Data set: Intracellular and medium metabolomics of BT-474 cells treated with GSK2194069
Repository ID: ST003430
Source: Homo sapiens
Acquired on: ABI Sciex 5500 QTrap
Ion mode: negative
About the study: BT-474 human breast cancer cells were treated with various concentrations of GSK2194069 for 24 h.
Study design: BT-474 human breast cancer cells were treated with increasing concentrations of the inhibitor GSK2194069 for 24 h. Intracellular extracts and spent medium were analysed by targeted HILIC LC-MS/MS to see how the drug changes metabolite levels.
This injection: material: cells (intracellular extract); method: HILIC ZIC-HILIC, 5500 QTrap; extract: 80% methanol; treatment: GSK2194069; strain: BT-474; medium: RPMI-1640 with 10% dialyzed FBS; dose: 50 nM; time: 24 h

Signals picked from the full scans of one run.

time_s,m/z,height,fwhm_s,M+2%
292,408.011,5.4e3,3,-
296,78.960,2.8e5,5,-
296,408.011,1.6e4,3,-
298,78.960,3.8e5,4,-
298,408.011,2.5e4,6,-
302,78.960,2.9e5,6,-
303,408.011,1.7e4,4,-
305,408.011,3.5e3,6,-
307,78.960,6.3e4,4,-
307,408.011,3.1e3,7,-
310,408.011,3.1e3,6,-
315,87.009,1.3e5,22,-
315,408.011,2.5e3,4,-
319,272.900,8.8e2,8,-
321,408.011,1.2e3,4,-
322,408.011,2.4e3,4,-
326,78.960,2.0e4,4,-
326,408.011,7.6e3,6,-
328,408.011,1.8e4,4,-
333,78.960,2.0e5,6,-
334,408.011,1.0e5,4,-
335,78.960,2.8e5,3,-
336,408.011,1.1e5,4,-
336,79.957,1.0e3,8,-
338,78.960,3.1e5,5,-
338,408.011,1.3e5,4,-
343,78.960,6.4e4,4,-
343,408.011,2.6e4,7,-
349,78.960,2.4e4,4,-
349,408.011,5.0e3,4,-
353,408.011,4.8e3,5,-
355,78.960,1.2e4,12,-
356,120.012,3.4e4,31,-
356,78.960,9.5e3,3,-
356,408.011,4.3e3,7,-
358,78.960,5.7e3,4,-
361,99.009,1.8e3,15,-
363,78.960,2.1e4,4,-
363,408.011,2.5e3,5,-
364,78.960,3.9e4,5,-
366,272.900,7.7e5,11,-
367,88.040,1.0e5,5,-
367,78.960,8.3e4,4,-
370,78.960,7.0e4,7,-
372,78.960,2.5e4,7,-
373,408.011,1.2e4,9,-
375,87.009,3.8e4,14,-
376,408.011,3.5e4,5,-
377,88.040,3.7e6,5,-
377,78.960,1.5e5,6,-
378,408.011,6.4e4,5,-
379,88.040,4.1e6,7,-
379,78.960,2.1e5,5,-
380,78.960,2.2e5,5,-
382,78.960,2.3e5,9,-
383,102.056,1.3e7,14,-
383,128.035,7.2e6,12,-
383,408.011,9.8e4,7,-
384,78.960,2.5e5,5,-
385,408.011,7.1e4,5,-
388,79.957,1.1e7,12,-
391,78.960,4.2e4,5,-
397,88.040,6.3e6,9,-
397,115.004,1.9e6,7,-
399,115.004,1.7e6,7,-
402,88.040,5.6e6,11,-
402,87.009,1.2e4,13,-
404,74.007,2.9e3,11,-
405,71.014,1.0e5,6,-
405,78.960,6.3e3,6,-
406,408.011,2.5e3,6,-
410,78.960,6.8e3,11,-
411,78.960,6.5e3,7,-
413,73.033,4.0e5,11,-
413,408.011,1.6e3,5,-
414,99.009,5.0e4,11,-
417,88.040,3.6e5,5,-
417,78.960,7.4e3,5,-
417,408.011,1.7e3,5,-
421,408.011,1.9e3,11,-
427,78.960,4.9e3,5,-
427,78.960,3.8e3,8,-
431,408.011,3.8e3,11,-
432,78.960,8.0e3,7,-
433,120.012,3.0e5,9,-
433,74.007,9.4e4,9,-
434,78.960,7.7e3,7,-
437,78.960,5.2e3,6,-
447,115.004,7.3e6,9,-
447,71.014,3.2e6,11,-
449,71.014,7.4e5,12,-
455,408.011,7.9e3,5,-
457,408.011,9.1e3,4,-
476,87.009,1.1e4,20,-
476,408.011,8.3e3,4,-
479,408.011,1.2e4,5,-
479,426.020,6.1e3,11,-
481,408.011,7.3e3,8,-
495,99.009,2.4e3,12,-
503,78.960,6.8e3,6,-
505,408.011,1.4e3,10,-
507,78.960,5.4e3,12,-
507,408.011,6.1e2,6,-
526,173.009,9.4e5,17,-
527,111.009,8.5e6,23,-
529,78.960,3.4e3,4,-
534,78.960,3.9e3,7,-
537,78.960,3.3e3,4,-
537,408.011,5.1e2,7,-
551,78.960,1.2e3,6,-
587,78.960,1.8e3,4,-
772,156.078,1.4e5,17,-
773,131.083,2.3e6,18,-
